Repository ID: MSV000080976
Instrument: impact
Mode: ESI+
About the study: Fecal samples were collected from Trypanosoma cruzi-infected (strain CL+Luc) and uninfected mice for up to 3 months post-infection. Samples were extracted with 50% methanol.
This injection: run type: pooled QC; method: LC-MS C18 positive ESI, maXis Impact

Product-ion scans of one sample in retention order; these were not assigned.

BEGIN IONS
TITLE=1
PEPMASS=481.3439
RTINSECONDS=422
121.1057 249
137.1343 207
149.1003 181
165.0943 999
166.1009 240
184.0795 181
187.0428 190
203.1101 254
205.1255 247
224.0941 607
231.1401 170
317.2488 496
464.2846 254
479.2723 238
END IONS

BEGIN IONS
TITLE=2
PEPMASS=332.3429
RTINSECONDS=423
91.0588 659
92.0633 48
240.2716 999
241.2741 142
END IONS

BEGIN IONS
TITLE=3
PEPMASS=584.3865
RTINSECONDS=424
89.0636 190
103.0798 169
109.1054 100
131.0741 536
132.0806 123
133.0899 86
135.1224 147
175.1364 119
189.1136 81
230.1122 102
253.2212 80
279.2356 135
548.3569 999
548.8595 442
549.3539 134
END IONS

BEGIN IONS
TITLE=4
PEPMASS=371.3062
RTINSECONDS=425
107.0897 703
109.1059 779
119.0886 569
121.1051 582
133.1056 734
135.1212 847
147.1205 999
149.1015 435
149.1367 604
159.1204 488
161.1358 745
163.1517 532
175.1519 425
187.1504 680
201.1665 562
215.1809 871
229.1638 416
261.1868 416
END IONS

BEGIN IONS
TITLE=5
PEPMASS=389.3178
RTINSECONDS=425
95.0903 311
107.0896 313
109.1046 284
121.1052 323
133.1050 336
135.1212 606
147.1205 621
149.1366 563
159.1210 289
161.1361 495
175.1517 278
189.1669 310
201.1670 330
215.1822 551
229.1978 290
261.1883 314
339.2720 251
371.2967 999
END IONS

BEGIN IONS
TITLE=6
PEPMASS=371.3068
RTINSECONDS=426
93.0732 381
95.0895 676
107.0896 597
109.1067 601
119.0887 510
121.1049 627
133.1050 705
135.1205 992
147.1200 759
149.1364 999
159.1203 484
161.1352 797
163.1521 378
173.1354 393
175.1532 386
187.1514 667
215.1832 801
229.1995 402
END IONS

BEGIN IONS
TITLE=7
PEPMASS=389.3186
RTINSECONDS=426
95.0894 306
107.0901 291
109.1053 263
119.0901 242
121.1050 295
133.1056 308
135.1206 436
147.1208 452
149.1357 348
159.1205 271
161.1363 440
163.1518 219
175.1520 333
201.1672 237
215.1824 562
229.1993 248
321.2620 227
371.2971 999
END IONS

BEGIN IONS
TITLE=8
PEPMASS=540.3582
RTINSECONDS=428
86.0989 435
117.0943 999
131.0726 426
132.1060 788
133.0869 435
175.1367 408
419.2348 495
504.3270 568
504.8320 348
511.3388 394
END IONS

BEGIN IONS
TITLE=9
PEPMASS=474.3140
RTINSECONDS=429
121.1089 177
131.0755 146
133.1059 198
135.1157 144
149.1002 186
165.0967 485
189.0983 176
201.1016 276
230.1245 177
232.1392 142
259.1411 156
353.1950 212
438.2927 999
438.7943 709
439.2920 162
END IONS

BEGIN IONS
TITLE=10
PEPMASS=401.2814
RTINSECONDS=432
123.0831 32
133.1071 39
135.1212 53
137.0641 47
149.1360 55
150.0711 40
151.0792 999
152.0822 97
177.0947 82
177.1312 38
191.1098 442
192.1125 58
203.1096 40
205.1273 119
217.1271 36
END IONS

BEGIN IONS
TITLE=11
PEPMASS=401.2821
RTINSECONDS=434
81.0733 64
95.0892 58
107.0908 90
121.1062 115
133.1038 66
135.1211 114
145.1047 68
149.0633 75
149.1352 89
151.0795 999
152.0837 139
175.1509 58
177.0942 141
191.1091 516
195.1405 67
205.1264 131
257.2305 135
353.2091 70
END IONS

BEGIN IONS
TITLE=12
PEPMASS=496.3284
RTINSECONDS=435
98.9894 941
155.0149 999
229.0473 570
467.3126 398
494.3516 411
END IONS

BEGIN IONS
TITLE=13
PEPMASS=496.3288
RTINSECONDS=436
98.9885 519
131.0867 469
155.0125 999
184.0748 592
479.3565 469
494.2910 636
END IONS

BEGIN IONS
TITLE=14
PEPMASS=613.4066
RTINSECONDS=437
87.0483 126
101.1019 89
103.0803 93
117.0927 211
131.0741 648
132.0778 92
230.1162 83
462.2640 83
483.2824 92
577.3747 999
577.8796 566
578.3771 249
578.8873 121
610.4933 166
611.4452 84
END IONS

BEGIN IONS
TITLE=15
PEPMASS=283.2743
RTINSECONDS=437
69.0760 332
79.0594 296
81.0748 511
83.0907 737
93.0739 574
95.0898 665
97.0696 555
97.1053 492
107.0899 716
109.1052 419
111.0851 315
121.1053 866
135.1209 999
139.1161 375
149.1362 608
153.1312 320
163.1519 330
281.2513 447
END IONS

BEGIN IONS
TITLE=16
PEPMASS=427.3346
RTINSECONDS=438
123.0847 35
135.1221 55
151.0795 999
152.0827 97
165.0939 37
177.0945 49
191.1109 183
205.1258 105
339.2236 48
357.2347 60
END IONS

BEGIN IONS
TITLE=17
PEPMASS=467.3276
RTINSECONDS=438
194.1321 85
317.2481 999
318.2522 189
465.2994 39
END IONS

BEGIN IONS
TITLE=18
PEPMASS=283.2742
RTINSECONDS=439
69.0756 450
81.0748 451
83.0905 704
93.0740 612
95.0897 639
97.0698 474
97.1055 701
107.0902 788
109.1059 578
111.0847 368
121.1053 856
125.0997 309
135.1206 999
139.1159 299
149.1368 635
153.1309 391
163.1514 387
281.2512 459
END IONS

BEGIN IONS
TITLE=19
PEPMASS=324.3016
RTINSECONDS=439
62.0663 140
67.0597 145
79.0596 177
81.0751 613
93.0745 231
95.0901 811
105.0743 141
107.0900 211
109.1057 489
119.0891 186
121.1063 194
123.1213 162
133.1051 199
147.1208 135
161.1368 140
186.2255 999
306.2820 851
307.2672 284
END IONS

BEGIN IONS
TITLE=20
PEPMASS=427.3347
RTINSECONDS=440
95.0902 38
107.0900 32
123.1213 56
127.1142 46
133.1040 50
135.1211 57
151.0797 999
152.0816 123
153.1319 34
165.0945 42
177.0933 72
189.1655 47
191.1104 299
205.1258 137
339.2249 68
340.2237 46
357.2343 86
375.2462 55
END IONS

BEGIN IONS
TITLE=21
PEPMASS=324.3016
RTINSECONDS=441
62.0663 112
67.0599 119
81.0748 370
91.0585 117
93.0740 145
95.0900 513
105.0737 89
107.0902 93
109.1056 266
119.0901 93
121.1054 90
123.1209 101
133.1051 120
147.1205 86
184.2092 107
186.2251 999
306.2818 343
307.2693 126
END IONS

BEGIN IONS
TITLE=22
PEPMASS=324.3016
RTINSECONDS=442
67.0598 46
79.0603 40
81.0750 158
83.0912 39
93.0736 47
95.0896 168
105.0725 41
107.0911 34
109.1057 93
119.0887 34
121.1054 37
133.1061 49
161.1361 33
184.2085 108
186.2253 999
187.2299 74
306.2815 130
307.2678 45
END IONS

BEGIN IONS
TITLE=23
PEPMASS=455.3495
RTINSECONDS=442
95.0916 95
115.0409 999
161.1396 84
165.0936 90
199.1428 81
324.2899 79
363.2892 322
453.2719 80
END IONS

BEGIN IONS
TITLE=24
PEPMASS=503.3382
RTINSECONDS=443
117.0939 137
131.0742 192
151.0796 106
186.1055 79
194.1141 142
461.2765 79
467.3120 999
467.8120 634
468.3139 139
500.3837 169
501.3535 198
END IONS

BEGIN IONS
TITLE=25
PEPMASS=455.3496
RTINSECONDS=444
95.0912 238
107.0888 372
115.0412 999
123.1200 233
133.1047 254
159.1196 238
161.1370 271
165.0955 328
END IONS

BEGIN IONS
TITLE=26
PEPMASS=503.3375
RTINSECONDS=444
111.0847 120
122.0317 179
123.1227 128
131.0725 120
151.0806 125
164.0418 120
467.3108 999
467.8137 589
468.3173 237
500.3845 153
501.3518 289
501.4011 153
END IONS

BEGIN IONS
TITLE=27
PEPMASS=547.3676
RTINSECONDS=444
87.0479 152
104.1127 456
108.0910 191
117.0951 129
184.0770 999
236.0728 153
289.1595 94
375.2107 96
511.8490 102
518.3467 325
518.8427 265
545.3157 108
545.3557 100
END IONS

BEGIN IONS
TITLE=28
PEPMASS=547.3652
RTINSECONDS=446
86.1017 185
104.1108 382
125.0065 183
184.0757 999
433.2454 181
545.3383 181
545.3759 242
END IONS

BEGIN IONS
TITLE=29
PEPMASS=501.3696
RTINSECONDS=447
87.0502 174
99.0843 138
337.2718 173
338.2534 106
467.3108 315
468.3128 123
499.3304 514
499.3743 999
END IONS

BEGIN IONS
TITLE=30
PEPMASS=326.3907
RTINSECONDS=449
81.0743 125
95.0884 85
109.1029 118
121.1064 104
133.1044 119
135.1208 89
175.1480 85
186.2249 999
END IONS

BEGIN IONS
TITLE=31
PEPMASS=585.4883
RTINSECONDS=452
81.0749 136
95.0904 158
109.1059 218
121.1053 138
123.1206 144
131.0744 195
135.1201 123
177.1324 230
235.2074 120
253.2168 122
261.2250 306
262.2265 89
279.2344 999
280.2380 325
297.2452 243
567.4656 90
583.3581 431
583.8592 235
END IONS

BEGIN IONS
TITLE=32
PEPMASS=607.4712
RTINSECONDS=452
117.0968 75
121.0693 87
131.0754 126
165.0941 999
166.0988 105
175.1388 71
177.1312 191
207.1066 91
263.1692 172
293.2130 89
306.0790 143
307.0853 55
337.2381 910
338.2401 121
569.3651 55
569.8582 69
605.3748 287
605.8746 182
END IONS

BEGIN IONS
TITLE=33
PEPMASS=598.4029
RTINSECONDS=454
117.0946 999
126.0258 303
157.1216 172
175.1349 682
255.1660 172
337.2581 509
338.2537 214
361.1794 174
419.2278 212
457.3337 329
462.2692 993
463.2693 194
562.3721 440
562.8684 192
563.3732 170
569.3846 218
569.8940 188
595.2945 335
END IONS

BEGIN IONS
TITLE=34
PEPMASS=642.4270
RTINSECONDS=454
103.0436 276
108.0889 427
115.0815 393
117.0947 999
131.0757 343
165.0960 431
365.1982 289
391.1996 320
457.3321 333
469.3665 380
542.2522 535
606.3920 367
613.4061 521
613.9159 279
624.3701 323
END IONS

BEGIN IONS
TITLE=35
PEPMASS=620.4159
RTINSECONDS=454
87.0496 132
103.0441 105
117.0952 106
165.0966 109
175.1368 111
331.9588 104
393.9735 125
413.9745 106
415.9757 204
455.9922 106
475.9998 204
477.9886 308
478.9865 108
502.2655 106
540.0073 999
541.0193 107
558.0196 318
591.3939 113
END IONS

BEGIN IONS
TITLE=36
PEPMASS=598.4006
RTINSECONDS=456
87.0492 402
99.0852 249
108.0915 242
117.0933 417
157.1250 488
175.1352 788
227.1468 231
233.1772 235
337.2585 595
338.2579 304
361.1866 238
419.2321 360
462.2683 999
463.2707 431
477.2657 229
569.3792 455
569.8784 469
595.2952 375
END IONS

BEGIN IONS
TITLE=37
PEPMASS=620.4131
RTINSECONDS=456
117.0953 171
165.0951 509
175.1355 121
331.9561 109
351.9623 173
393.9722 223
413.9722 180
415.9734 108
455.9915 244
475.9925 312
477.9914 387
502.2590 112
540.0076 999
541.0070 108
558.0205 354
559.0300 95
591.3925 78
591.8951 77
END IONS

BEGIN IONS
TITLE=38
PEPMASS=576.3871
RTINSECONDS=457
87.0481 497
99.0828 358
103.0432 373
115.0796 275
117.0940 975
157.1251 658
175.1382 349
176.1414 195
226.0854 266
233.1805 349
276.0667 999
291.2344 205
317.1608 258
375.1983 261
433.2414 395
547.3666 519
547.8649 382
548.3693 197
END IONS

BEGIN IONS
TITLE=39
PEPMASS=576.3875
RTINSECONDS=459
87.0490 458
99.0855 827
115.0780 725
117.0955 999
131.0753 529
157.1241 773
175.1369 874
233.1805 535
276.0651 815
375.2038 725
433.2506 470
491.2795 648
547.3635 797
574.3265 470
END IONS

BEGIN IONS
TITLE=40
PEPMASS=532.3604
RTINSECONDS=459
117.0953 155
496.3291 999
496.8310 436
497.3390 235
END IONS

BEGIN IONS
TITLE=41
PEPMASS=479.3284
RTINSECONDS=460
165.0954 432
166.0967 153
187.0422 146
257.1617 123
327.2009 133
395.2559 999
396.2605 251
END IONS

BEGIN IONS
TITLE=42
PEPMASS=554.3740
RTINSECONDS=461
89.0611 337
99.0846 455
117.0944 392
133.0925 598
145.0923 472
177.1141 485
313.2720 455
389.2060 363
505.3001 396
525.3574 999
525.8564 914
END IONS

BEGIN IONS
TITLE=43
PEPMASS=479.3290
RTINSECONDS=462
165.0941 398
187.0411 133
327.1950 999
328.2020 286
395.2550 507
END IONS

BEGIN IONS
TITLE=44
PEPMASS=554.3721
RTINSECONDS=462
107.0898 401
117.0593 477
117.0952 776
175.1378 457
487.3233 396
505.3029 406
525.3532 999
525.8557 670
526.3644 573
END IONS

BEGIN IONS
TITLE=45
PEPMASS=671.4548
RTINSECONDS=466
103.0445 88
108.0914 177
117.0949 279
133.0897 69
158.0792 47
175.1349 67
233.1761 55
348.2896 999
349.2933 201
565.3109 46
642.4271 136
END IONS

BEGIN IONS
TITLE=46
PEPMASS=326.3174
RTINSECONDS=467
62.0675 103
69.0769 154
79.0590 90
81.0749 201
83.0914 193
93.0742 278
95.0894 438
97.0683 94
97.1052 226
107.0901 148
109.1053 219
111.1198 76
121.1050 250
135.1214 316
149.1372 210
308.2979 999
309.2827 619
310.2869 105
END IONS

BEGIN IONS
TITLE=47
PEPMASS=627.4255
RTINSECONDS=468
81.0357 265
87.0491 563
99.0855 516
103.0434 452
108.0906 492
117.0938 999
157.1269 611
163.1003 265
175.1352 833
233.1784 391
361.1843 334
419.2252 445
477.2689 260
535.3146 253
598.3959 474
598.8995 826
624.0355 542
625.0162 237
END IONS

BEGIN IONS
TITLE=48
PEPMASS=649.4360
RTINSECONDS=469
87.0488 291
103.0456 207
117.0930 404
131.0742 191
157.1081 187
175.1347 595
313.2050 199
471.3817 999
620.4199 318
620.9129 205
646.4468 195
647.3402 244
647.4260 248
647.4553 377
END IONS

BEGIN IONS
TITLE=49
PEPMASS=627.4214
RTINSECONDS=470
87.0504 478
99.0808 289
101.1006 279
103.0429 521
117.0930 521
175.1356 509
186.1262 261
233.1779 379
419.2254 525
477.2692 565
598.4026 472
598.8918 369
599.4062 369
624.0327 999
END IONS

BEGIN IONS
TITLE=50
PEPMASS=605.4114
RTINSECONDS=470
87.0490 82
99.0841 42
103.0446 53
108.0898 43
117.0957 92
157.1255 49
165.0953 999
166.1003 103
175.1350 81
233.1732 32
375.2010 43
431.3934 59
433.2444 42
491.2849 31
569.8887 38
576.3811 84
576.8990 65
END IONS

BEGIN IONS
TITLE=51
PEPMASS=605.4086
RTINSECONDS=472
87.0491 205
103.0419 161
109.1087 176
117.0973 192
135.1210 143
157.1225 134
165.0951 999
175.1369 168
233.1769 137
375.1980 140
376.1984 153
389.2512 125
549.3348 213
576.3922 269
576.8984 223
603.3409 124
END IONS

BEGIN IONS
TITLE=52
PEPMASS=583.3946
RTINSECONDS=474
93.0746 381
175.1351 502
554.3761 999
554.8771 698
END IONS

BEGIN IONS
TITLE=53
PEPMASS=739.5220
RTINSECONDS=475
86.1010 753
116.0749 404
117.0957 112
120.0850 621
233.1677 233
261.1630 226
263.1413 950
264.1428 163
346.2779 181
364.2873 202
459.3611 999
460.3623 298
461.3677 56
477.3723 172
478.3755 66
624.4377 70
737.4866 501
737.9870 344
END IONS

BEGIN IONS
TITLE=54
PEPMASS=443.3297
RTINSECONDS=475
95.0900 97
109.1064 65
123.0845 53
123.1225 45
149.0990 141
149.1373 62
151.0786 999
152.0809 122
163.1483 48
165.0954 39
177.0924 69
190.0873 38
191.1102 371
192.1140 78
205.1261 293
206.1306 80
219.1396 39
443.3335 59
END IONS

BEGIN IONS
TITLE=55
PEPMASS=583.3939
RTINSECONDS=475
117.0952 651
132.1068 311
145.0889 720
157.1070 348
331.1825 352
339.3023 385
389.2188 356
505.2965 385
554.3716 999
554.8853 377
555.3887 360
END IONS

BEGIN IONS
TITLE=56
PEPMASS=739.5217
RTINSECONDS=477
86.1014 234
99.0849 40
116.0747 156
117.0951 154
120.0849 242
175.1361 84
233.1709 89
261.1631 44
263.1412 351
264.1444 55
346.2731 52
364.2848 50
459.3587 332
460.3587 108
477.3676 76
478.3755 34
737.4859 999
737.9901 833
END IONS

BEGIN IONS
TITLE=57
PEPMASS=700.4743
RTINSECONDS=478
87.0493 388
89.0616 225
103.0432 330
115.0778 493
117.0955 999
133.0912 205
137.1115 210
157.1254 453
175.1373 824
186.1279 333
233.1802 628
313.2036 270
333.1582 220
371.2411 308
389.2529 280
507.2706 250
671.4401 393
671.9510 235
END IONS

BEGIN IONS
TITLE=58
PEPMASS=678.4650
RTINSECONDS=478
87.0487 470
99.0853 354
108.0894 510
115.0810 233
117.0952 999
131.0736 235
137.1104 255
157.1196 261
166.1336 175
175.1373 615
233.1755 285
253.1367 231
405.2077 177
649.4352 161
649.9341 261
675.3960 181
END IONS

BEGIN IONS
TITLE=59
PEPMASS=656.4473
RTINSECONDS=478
87.0485 509
108.0903 714
117.0963 999
157.1259 653
166.1313 535
175.1368 957
186.1329 391
233.1794 551
361.1871 387
389.2489 292
462.2795 319
487.3252 289
620.9103 334
627.4274 315
END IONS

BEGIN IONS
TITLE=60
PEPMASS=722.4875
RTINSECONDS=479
87.0489 313
99.0863 336
117.0938 999
133.0895 366
157.1281 405
175.1357 374
233.1844 201
313.2046 220
447.2938 217
639.3980 254
720.4637 201
720.5083 310
END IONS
